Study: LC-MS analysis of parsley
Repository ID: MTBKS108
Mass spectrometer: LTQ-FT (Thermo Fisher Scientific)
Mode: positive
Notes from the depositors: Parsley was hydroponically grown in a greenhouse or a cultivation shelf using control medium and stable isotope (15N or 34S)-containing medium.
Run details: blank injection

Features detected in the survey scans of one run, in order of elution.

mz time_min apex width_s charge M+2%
650.056 95.18 7.8e3 13 - -
526.237 95.18 6.7e3 15 - -
526.203 95.26 7.2e3 15 - -
480.447 95.26 5.5e3 15 - -
628.196 95.26 5.2e3 162 - -
736.673 95.26 5.1e3 15 - -
690.632 95.26 5.0e3 15 - -
526.223 95.30 9.7e3 36 - -
613.928 95.30 7.2e3 24 - -
266.233 95.33 8.6e3 102 - -
590.427 95.33 8.1e3 36 1 -
391.285 95.44 9.6e3 246 - -
526.229 95.44 8.4e3 16 - -
690.666 95.44 5.8e3 20 - -
1105.040 95.44 5.2e3 20 - -
850.046 95.44 4.8e3 47 - -
552.537 95.44 4.8e3 29 - -
467.385 95.48 6.0e3 33 - -
1105.007 95.48 5.6e3 31 - -
480.467 95.52 7.2e3 31 - -
1381.281 95.52 6.3e3 20 - -
526.204 95.59 8.6e3 20 - -
526.199 95.63 8.4e3 11 - -
1381.223 95.63 7.5e3 11 - -
480.448 95.63 7.0e3 18 - -
690.635 95.63 6.6e3 9 - -
613.902 95.63 6.4e3 11 - -
736.676 95.63 6.4e3 9 - -
613.893 95.67 5.6e3 11 - -
480.455 95.74 7.4e3 22 - -
736.686 95.74 6.2e3 11 - -
552.521 95.74 5.4e3 20 - -
343.266 95.74 4.8e3 67 - -
409.277 95.74 4.4e3 11 - -
546.401 95.85 6.0e3 47 - -
552.529 95.89 5.8e3 36 - -
442.028 95.96 5.3e3 33 - -
526.222 96.00 9.5e3 38 - -
613.919 96.04 6.9e3 29 - -
736.700 96.04 6.7e3 33 - -
329.287 96.15 6.0e3 53 - -
438.358 96.15 5.3e3 22 1 -
526.230 96.26 6.6e3 11 - -
328.275 96.26 6.4e3 20 - -
502.374 96.26 6.1e3 40 1 -
650.045 96.29 6.2e3 33 - -
1105.064 96.29 5.1e3 42 - -
850.054 96.29 4.3e3 16 - -
526.216 96.37 9.4e3 25 - -
480.462 96.37 6.9e3 22 - -
690.674 96.41 4.5e3 47 - -
644.592 96.44 7.3e3 319 - -
458.348 96.44 4.4e3 36 - -
581.625 96.48 8.1e3 22 - -
526.234 96.48 7.7e3 25 - -
650.052 96.48 7.6e3 9 - -
480.475 96.48 5.5e3 29 - -
613.936 96.48 5.2e3 22 - -
552.544 96.48 4.3e3 22 - -
480.491 96.48 4.3e3 56 - -
650.037 96.52 7.1e3 22 - -
613.928 96.52 5.3e3 51 - -
690.663 96.52 4.6e3 22 - -
581.617 96.56 8.0e3 38 - -
1105.034 96.56 4.9e3 11 - -
581.633 96.67 7.8e3 11 - -
526.242 96.67 6.7e3 13 - -
442.020 96.70 4.9e3 109 - -
249.206 96.78 9.9e3 24 1 -
581.578 96.78 7.4e3 16 - -
649.999 96.78 7.4e3 11 - -
480.437 96.78 5.6e3 7 - -
736.661 96.78 5.5e3 7 - -
650.009 96.85 9.4e3 13 - -
526.197 96.85 8.6e3 13 - -
480.445 96.85 7.4e3 16 - -
552.511 96.85 5.5e3 13 - -
526.213 96.96 9.0e3 20 - -
266.233 96.96 8.4e3 31 - -
613.913 96.96 7.4e3 31 - -
1105.016 96.96 6.0e3 27 - -
552.523 96.96 5.7e3 44 - -
329.287 96.96 4.6e3 13 - -
345.282 97.00 9.1e3 13 - -
850.025 97.00 4.5e3 27 - -
581.611 97.04 9.4e3 13 - -
328.275 97.04 6.2e3 44 - -
392.228 97.04 4.4e3 71 - -
581.633 97.07 4.4e3 18 - -
650.046 97.15 9.4e3 11 - -
581.619 97.15 9.2e3 15 - -
480.468 97.15 7.3e3 75 - -
613.937 97.15 6.9e3 18 - -
552.541 97.15 5.1e3 29 - -
409.294 97.15 4.3e3 15 - -
526.235 97.18 5.7e3 18 - -
613.929 97.18 5.6e3 15 - -
581.594 97.22 1.0e4 15 - -
650.014 97.22 9.1e3 22 - -
526.205 97.22 8.7e3 24 - -
